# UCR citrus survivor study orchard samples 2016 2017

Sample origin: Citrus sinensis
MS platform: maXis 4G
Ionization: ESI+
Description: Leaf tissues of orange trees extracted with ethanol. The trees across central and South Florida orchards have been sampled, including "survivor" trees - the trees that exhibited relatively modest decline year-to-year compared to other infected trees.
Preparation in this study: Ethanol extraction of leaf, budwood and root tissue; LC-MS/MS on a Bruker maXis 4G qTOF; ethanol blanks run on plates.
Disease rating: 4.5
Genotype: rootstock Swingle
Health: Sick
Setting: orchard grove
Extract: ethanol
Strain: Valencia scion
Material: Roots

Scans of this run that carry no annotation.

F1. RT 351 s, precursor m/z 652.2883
267.063:10 285.075:7 369.131:100 370.135:20

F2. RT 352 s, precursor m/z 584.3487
168.083:4 181.090:37 182.092:5 184.112:5 196.112:99 197.117:8 210.128:6 224.108:15 238.162:8 266.154:55 267.154:14 284.164:100 285.166:24 303.142:5 306.063:4 306.146:92 324.159:5 569.157:3

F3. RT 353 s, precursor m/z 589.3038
196.114:8 204.090:5 219.095:6 244.062:5 251.066:11 252.065:5 266.154:9 306.063:6 306.146:100 307.146:19 308.160:22 324.152:6 361.237:10 362.101:14 363.091:9 414.090:8 572.185:6 586.214:5

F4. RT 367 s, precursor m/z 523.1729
206.052:4 217.048:4 218.054:4 219.054:4 259.096:29 260.100:55 261.102:51 262.105:33 265.084:100 266.088:14 281.078:20 299.093:5

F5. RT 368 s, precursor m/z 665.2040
243.066:6 259.097:22 260.100:5 278.070:11 287.076:24 296.082:38 305.085:11 315.056:5 333.063:14 407.117:23 410.122:26 416.121:67 417.122:10 425.125:17 536.161:100 536.662:60 537.165:21 537.664:6

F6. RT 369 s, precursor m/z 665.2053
243.066:9 258.096:6 259.096:30 278.070:15 287.074:28 296.082:40 305.087:9 315.057:6 333.064:20 407.113:27 410.123:13 416.123:58 417.123:6 425.126:21 536.162:100 536.662:70 537.163:26 537.660:6

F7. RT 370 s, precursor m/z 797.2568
281.079:100 282.082:14 299.089:29 300.092:3 322.103:3 536.157:4 539.168:30 540.171:8

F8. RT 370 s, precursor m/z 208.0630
143.999:12 149.097:16 151.078:13 153.093:15 156.027:28 162.007:13 162.046:14 167.033:26 176.018:16 176.043:83 182.877:18 184.806:14 185.047:100 186.966:10 197.051:11 198.042:24 200.036:13 208.066:15

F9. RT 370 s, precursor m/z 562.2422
81.032:7 203.174:7 205.052:4 217.048:5 243.173:17 259.097:100 260.102:25 261.104:5 281.077:3 303.194:53 304.153:21 304.192:11 305.157:3 306.140:5

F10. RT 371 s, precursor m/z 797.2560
281.078:100 282.082:17 283.085:3 299.088:42 322.115:5 326.131:3 539.165:37 540.174:7

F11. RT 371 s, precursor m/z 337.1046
121.028:6 182.058:5 198.051:5 229.075:7 236.103:5 238.051:6 264.065:8 282.076:9 284.054:13 305.086:8 310.068:26 311.083:6 315.096:6 321.061:5 325.094:7 335.080:5 335.210:7 337.104:100

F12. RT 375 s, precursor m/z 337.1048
86.073:6 124.993:6 157.124:6 158.014:5 173.985:5 203.093:7 244.064:5 255.139:4 279.073:5 282.082:4 284.049:4 285.064:5 297.106:7 304.055:9 307.085:5 310.071:9 313.024:6 337.105:100

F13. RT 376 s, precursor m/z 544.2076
131.050:3 242.118:5 280.130:52 281.081:3 281.133:7 286.121:100 287.123:13 299.092:4 327.150:3 498.508:4

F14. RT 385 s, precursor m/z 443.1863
128.062:6 157.066:11 158.075:4 169.075:4 171.082:16 171.120:5 175.041:7 182.101:4 183.085:5 184.091:10 185.092:13 199.111:100 200.115:9 203.070:37 204.076:6 227.075:4 242.111:4 245.084:7

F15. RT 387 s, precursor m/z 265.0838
131.050:100 132.960:34 135.119:40 168.085:40 178.082:44 182.100:29 196.059:81 204.178:32 218.095:50 243.003:21 244.113:42 246.124:37 263.043:61

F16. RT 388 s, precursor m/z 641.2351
233.079:11 275.094:4 297.075:33 298.059:4 298.082:5 315.084:32 316.080:3 351.113:5 352.123:3 397.162:7 398.164:5 399.141:100 400.149:24 401.149:4

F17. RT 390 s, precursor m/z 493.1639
90.979:19 105.034:17 124.999:12 181.088:12 184.074:100 203.069:18 210.060:14 211.076:16 246.092:17 251.068:47 264.095:12 265.087:22 267.092:21 269.080:13 352.104:13 393.120:12 443.073:14 471.023:18

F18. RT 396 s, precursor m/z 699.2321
324.122:21 332.160:5 346.103:75 347.106:22 349.139:8 354.134:20 365.123:5 376.116:100 377.119:23 378.128:6 416.099:3 417.139:5 428.113:3

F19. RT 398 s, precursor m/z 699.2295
294.076:8 324.125:44 325.124:24 346.105:100 347.111:24 350.110:7 362.070:11 363.021:8 367.039:8 376.115:96 377.118:45 386.053:6 398.092:6 417.143:6 606.751:7 645.092:9 670.129:8 672.110:8

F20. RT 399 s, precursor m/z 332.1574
95.082:9 105.030:9 124.049:9 127.114:10 135.124:10 149.060:100 150.063:16 195.016:12 229.083:13 245.087:11 245.114:26 246.120:13 263.158:10 296.297:20 298.090:9 303.112:10 314.303:9 326.091:10

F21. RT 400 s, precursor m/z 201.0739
116.065:17 128.951:18 135.943:17 141.072:11 142.037:14 148.049:13 150.049:15 153.066:11 155.086:13 158.963:19 162.925:14 173.111:15 176.965:16 178.058:69 187.065:100 192.069:14 198.051:12 199.070:18

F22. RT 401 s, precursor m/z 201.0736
91.078:9 109.105:8 116.058:10 155.982:15 156.967:8 158.964:10 162.047:19 169.067:10 171.042:9 176.985:9 178.062:100 181.015:16 182.163:12 184.987:10 187.064:36 195.910:8 199.051:12 201.072:44

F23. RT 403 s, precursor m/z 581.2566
111.041:2 119.084:2 121.062:3 168.078:2 229.091:2 256.101:2 267.152:2 276.130:4 287.038:2 324.126:3 335.123:2 337.146:2 355.112:2 395.162:5 401.150:2 573.230:2 579.258:25 581.257:100

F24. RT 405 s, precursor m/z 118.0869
76.027:12 94.028:13 100.110:14 118.088:100

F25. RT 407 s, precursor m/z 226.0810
89.062:15 89.972:14 131.972:16 139.987:22 147.046:26 155.083:23 164.041:14 167.132:16 171.043:20 173.084:15 174.013:16 175.043:24 203.067:64 204.969:18 212.070:100 213.055:40 214.062:68 215.075:32

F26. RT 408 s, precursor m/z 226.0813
81.063:20 106.038:22 131.051:19 162.007:18 173.060:25 175.039:100 179.982:19 183.081:27 186.065:20 186.952:19 187.037:28 189.161:19 202.043:23 203.073:38 211.070:35 213.041:28 216.037:20 222.067:19

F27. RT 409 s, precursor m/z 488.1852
170.080:17 178.046:19 203.038:16 265.085:16 297.110:37 310.076:15 313.150:17 314.097:15 326.104:23 328.128:18 332.124:24 341.122:59 341.281:17 350.130:19 352.123:16 359.115:20 401.129:16 488.186:100

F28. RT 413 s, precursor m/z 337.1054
81.069:5 157.100:3 167.986:4 183.083:3 195.127:4 213.026:4 213.167:3 225.041:5 229.081:4 257.913:5 302.173:3 307.068:4 310.062:4 313.184:3 323.103:5 335.127:17 335.243:6 337.107:100

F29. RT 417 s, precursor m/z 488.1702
131.050:6 199.077:3 201.039:13 201.120:3 244.033:7 244.061:51 245.066:13 259.096:6 260.103:6 270.071:5 272.056:100 273.060:23 274.070:4 274.262:3 311.078:4 470.167:9 471.180:9 488.172:85

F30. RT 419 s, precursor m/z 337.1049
147.116:5 169.114:4 215.026:3 216.929:4 239.918:4 258.080:3 260.015:4 260.059:3 297.867:4 300.009:4 303.049:3 313.098:5 315.147:5 317.011:4 318.069:6 335.058:4 335.118:11 337.104:100

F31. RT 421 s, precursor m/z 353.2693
83.088:51 119.086:49 131.082:39 135.043:76 149.100:45 163.122:43 177.169:38 207.850:41 261.227:92 262.225:100 280.078:95 290.108:65 317.091:45 324.086:78 329.116:47 330.109:38 331.015:38 349.064:72

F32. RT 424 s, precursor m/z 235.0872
115.974:8 135.009:10 141.020:14 148.046:9 163.047:14 170.040:9 175.032:100 183.081:12 184.038:67 193.047:9 194.055:13 203.066:31 206.070:8 211.067:8 212.074:26 219.068:9 224.097:11 235.086:28

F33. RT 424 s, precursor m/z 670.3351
215.034:7 229.084:3 257.081:33 258.085:8 313.144:100 314.149:20 358.202:16 359.207:5

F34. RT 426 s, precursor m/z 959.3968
215.766:3 335.126:100 336.132:27 353.138:40 354.142:12 505.243:4 647.171:3 647.265:47 648.265:15 649.256:7

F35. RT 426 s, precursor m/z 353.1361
91.064:19 95.047:16 119.053:32 121.065:15 128.071:16 134.059:100 151.058:15 159.109:16 160.198:18 195.042:15 218.118:39 307.093:16 310.101:24 317.108:42 319.145:19 322.120:16 323.194:19 351.153:23

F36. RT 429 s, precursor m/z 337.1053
151.107:5 159.115:4 203.068:5 222.132:4 225.978:4 247.240:4 266.096:5 267.041:4 269.064:3 282.083:8 284.089:13 307.119:4 308.102:6 310.103:3 322.106:5 325.094:5 335.102:4 337.104:100

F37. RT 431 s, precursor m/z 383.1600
117.071:9 131.048:13 134.061:100 141.078:10 145.064:38 152.073:47 161.097:9 173.077:10 187.075:16 218.116:82 232.100:26 251.134:9 257.091:9 264.141:27 313.137:27 364.284:9 373.660:11 383.155:93

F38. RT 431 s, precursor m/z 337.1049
111.100:4 128.117:7 193.095:4 233.071:3 237.104:5 256.055:4 264.065:3 266.084:3 284.095:6 292.101:4 295.083:4 308.085:4 308.125:3 310.095:4 324.131:3 333.067:4 335.184:5 337.104:100

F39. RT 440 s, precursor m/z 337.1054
98.976:7 159.114:6 164.049:6 169.104:5 183.050:5 188.139:7 195.058:17 210.104:5 213.122:5 214.038:5 251.072:5 277.146:5 284.153:7 314.692:7 323.193:7 323.692:7 324.200:6 337.106:100

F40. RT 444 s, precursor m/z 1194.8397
135.117:6 189.160:6 363.267:21 364.273:9 381.281:20 382.289:6 393.277:5 451.321:22 469.331:9 483.347:23 553.386:6 571.399:8 588.425:13 606.435:25 607.440:12 611.392:100 612.394:27 613.414:7

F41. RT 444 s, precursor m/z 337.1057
86.068:6 121.101:7 131.002:5 141.018:5 177.042:13 184.010:5 195.052:12 213.063:8 219.041:6 228.139:6 243.133:8 248.073:6 258.245:6 314.180:7 314.681:5 315.190:19 323.697:16 337.106:100

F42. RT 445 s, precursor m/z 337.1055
135.116:4 195.054:6 196.090:4 199.049:7 219.053:7 251.135:4 254.139:4 272.160:6 276.145:7 284.091:4 294.176:5 316.183:6 323.151:4 323.184:5 323.689:10 332.700:10 335.257:12 337.106:100

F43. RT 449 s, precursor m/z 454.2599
111.047:10 164.074:21 179.025:10 180.065:20 213.126:10 215.106:16 229.091:12 230.095:9 235.116:11 247.112:9 276.118:17 292.112:23 373.184:12 419.193:10 420.170:11 429.865:9 437.195:16 454.259:100

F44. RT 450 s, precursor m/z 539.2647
143.085:18 155.088:15 171.079:27 213.129:21 236.121:18 244.062:42 272.058:30 275.076:18 281.079:23 313.138:21 331.135:21 362.185:17 393.202:24 419.193:15 420.175:16 437.195:40 521.208:20 539.258:100

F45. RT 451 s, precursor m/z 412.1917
119.048:4 155.085:4 157.100:5 159.080:3 167.075:4 168.078:3 182.095:3 184.113:60 185.116:10 211.081:6 213.056:11 214.064:5 229.087:100 230.087:17 357.905:3 388.924:3

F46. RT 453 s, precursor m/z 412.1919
99.113:10 116.067:10 131.049:34 154.066:10 155.089:10 161.137:9 183.107:10 184.112:75 185.114:10 215.177:9 228.104:11 229.063:23 229.088:100 230.087:15 264.136:12 266.132:8 289.093:8 321.049:9

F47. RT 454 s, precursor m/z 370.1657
84.082:10 271.042:9 286.072:16 294.076:12 298.067:16 299.067:13 307.086:10 310.076:10 312.090:21 313.141:12 324.127:18 326.253:9 337.134:9 340.105:12 340.125:9 349.194:9 365.100:10 370.163:100

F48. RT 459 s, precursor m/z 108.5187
87.004:100 96.000:52 99.017:48

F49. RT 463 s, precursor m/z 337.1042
98.985:13 121.029:23 147.114:16 229.091:14 240.102:10 268.009:17 285.129:11 297.105:15 298.112:11 299.119:22 314.069:16 314.664:13 314.812:10 315.162:11 315.178:13 331.162:12 335.123:10 337.108:100

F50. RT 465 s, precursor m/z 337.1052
98.985:27 103.054:6 121.007:7 121.028:20 134.059:13 149.132:8 187.115:8 201.173:11 264.159:11 275.130:6 287.178:7 295.220:7 306.192:10 310.114:7 324.206:7 335.092:8 335.123:49 337.107:100

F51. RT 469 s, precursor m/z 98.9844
98.071:11 98.984:100

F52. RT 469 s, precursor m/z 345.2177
83.072:8 105.033:12 120.966:44 123.042:22 181.087:8 196.883:7 233.091:35 243.167:7 245.094:13 261.195:8 262.077:9 267.065:6 283.861:6 324.172:7 328.203:6 330.097:7 343.227:23 345.220:100

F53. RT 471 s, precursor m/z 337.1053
80.948:6 98.985:9 113.131:5 135.119:6 159.075:5 163.150:7 179.039:7 184.075:5 194.827:5 254.044:5 264.150:8 281.142:6 303.121:5 306.184:8 311.081:5 315.196:11 316.194:6 337.106:100

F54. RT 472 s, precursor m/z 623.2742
241.086:7 268.168:17 297.152:8 310.085:14 310.110:39 324.090:9 324.126:8 325.095:9 338.101:61 339.107:32 340.115:43 341.118:9 342.131:10 420.147:12 519.993:8 605.269:12 620.187:8 623.274:100

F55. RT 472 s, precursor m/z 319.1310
120.081:7 129.039:17 151.070:10 156.978:8 159.109:7 162.028:6 165.136:7 175.029:14 209.119:8 256.878:11 259.104:14 265.168:11 274.075:9 274.173:24 281.082:8 286.181:7 295.238:8 319.130:100

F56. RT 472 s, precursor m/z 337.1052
109.098:9 113.131:8 134.066:7 137.124:6 203.184:7 290.028:10 306.189:6 308.096:6 310.131:7 310.897:6 315.686:6 315.712:9 317.162:6 323.691:6 335.131:11 335.215:7 335.255:7 337.107:100

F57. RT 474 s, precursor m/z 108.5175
85.006:94 87.003:97 90.902:41 95.010:100

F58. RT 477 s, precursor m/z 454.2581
113.058:14 121.029:82 121.104:4 164.070:5 180.069:10 229.085:4 233.082:19 234.087:4 276.117:4 283.140:4 292.120:27 293.121:6 295.203:10 309.138:4 379.217:6 429.123:12 452.176:5 454.260:100

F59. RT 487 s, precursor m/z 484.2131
123.115:25 148.997:25 176.027:17 196.115:15 199.043:26 201.051:21 229.084:48 242.118:100 243.099:30 259.086:21 268.082:26 316.116:20 337.277:23 338.278:24 408.161:18 461.172:26 471.175:25 481.719:22

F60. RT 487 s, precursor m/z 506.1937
167.067:15 189.046:15 199.085:15 238.160:34 246.081:17 259.099:31 265.087:47 266.158:41 268.080:15 280.078:15 322.031:15 323.109:16 340.130:15 353.319:22 370.136:14 465.566:17 494.071:17 506.193:100

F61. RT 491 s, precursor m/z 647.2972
244.174:4 321.146:21 322.149:12 345.238:3 346.243:5 349.142:100 350.143:21 351.156:3

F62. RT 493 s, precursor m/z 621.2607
252.137:10 280.066:5 282.145:7 283.045:6 284.058:6 310.104:10 321.142:4 323.075:5 324.087:8 338.101:32 339.107:9 340.117:36 341.121:8 390.097:12 405.127:5 420.144:16 422.151:4 621.260:100

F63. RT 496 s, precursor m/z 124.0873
123.095:23 123.948:8 124.088:100 124.127:6

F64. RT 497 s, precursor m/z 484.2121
162.059:5 189.053:10 190.057:6 200.076:7 201.058:5 229.058:6 229.089:6 242.117:100 243.100:20 243.135:7 259.098:7 335.271:6 363.085:6 428.084:5 428.154:5 465.379:7 466.385:7 484.215:28

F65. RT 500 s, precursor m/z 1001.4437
349.142:100 350.144:20 351.144:3 367.150:34 368.155:5 675.291:30 676.300:14 677.298:4

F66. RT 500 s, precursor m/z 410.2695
83.022:3 107.049:6 121.028:19 164.072:15 180.065:61 181.073:6 223.066:3 248.132:5 292.082:3 293.071:4 327.102:4 346.144:4 349.142:8 355.141:3 364.148:9 373.149:4 407.163:4 410.268:100

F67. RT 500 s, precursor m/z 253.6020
112.114:33 116.971:27 132.980:31 181.021:67 182.037:41 191.046:32 192.025:33 199.052:28 200.054:48 209.056:52 210.067:79 211.766:33 213.922:32 221.061:58 231.089:45 240.097:38 241.076:100 242.799:28

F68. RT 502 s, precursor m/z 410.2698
121.030:14 162.063:5 164.071:18 165.078:3 180.066:87 181.071:7 248.131:6 342.200:3 349.144:3 410.270:100

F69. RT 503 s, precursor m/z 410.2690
108.058:3 121.029:6 122.029:4 147.067:5 164.071:14 180.065:53 181.069:10 195.134:4 218.130:4 229.082:3 229.993:4 248.130:9 249.132:4 315.050:4 342.208:9 349.138:7 360.919:4 410.270:100

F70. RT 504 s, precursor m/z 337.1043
165.071:4 186.018:3 195.073:4 198.960:3 227.099:3 251.197:4 259.031:3 271.134:4 294.815:4 295.031:3 306.186:4 310.068:7 317.097:4 319.278:5 324.971:3 335.220:6 335.270:4 337.103:100

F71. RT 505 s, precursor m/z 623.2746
266.156:9 268.170:15 269.171:8 284.055:21 296.052:9 310.077:14 310.110:15 324.082:13 325.099:14 338.102:63 340.115:42 420.150:26 438.154:10 555.212:14 603.250:12 605.259:11 621.260:45 623.274:100

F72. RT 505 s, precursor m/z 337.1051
89.059:7 107.087:6 145.100:5 161.127:6 179.046:7 195.088:6 256.251:7 266.135:5 281.238:6 294.097:8 294.686:13 296.329:5 303.141:6 306.078:6 316.950:6 319.286:30 321.108:7 337.104:100

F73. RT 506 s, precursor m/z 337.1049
135.114:7 144.042:4 145.031:5 151.098:5 160.123:7 242.039:6 278.900:6 279.206:4 306.068:6 310.833:6 312.135:6 313.046:7 319.285:43 320.289:17 325.986:5 335.162:8 335.288:10 337.106:100

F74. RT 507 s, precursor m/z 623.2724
139.100:14 284.162:21 297.242:39 298.246:16 310.110:37 325.094:21 338.104:76 339.122:18 340.120:100 373.969:16 420.140:38 455.986:14 568.220:14 586.100:14 603.249:18 604.067:14 604.265:19 621.259:55
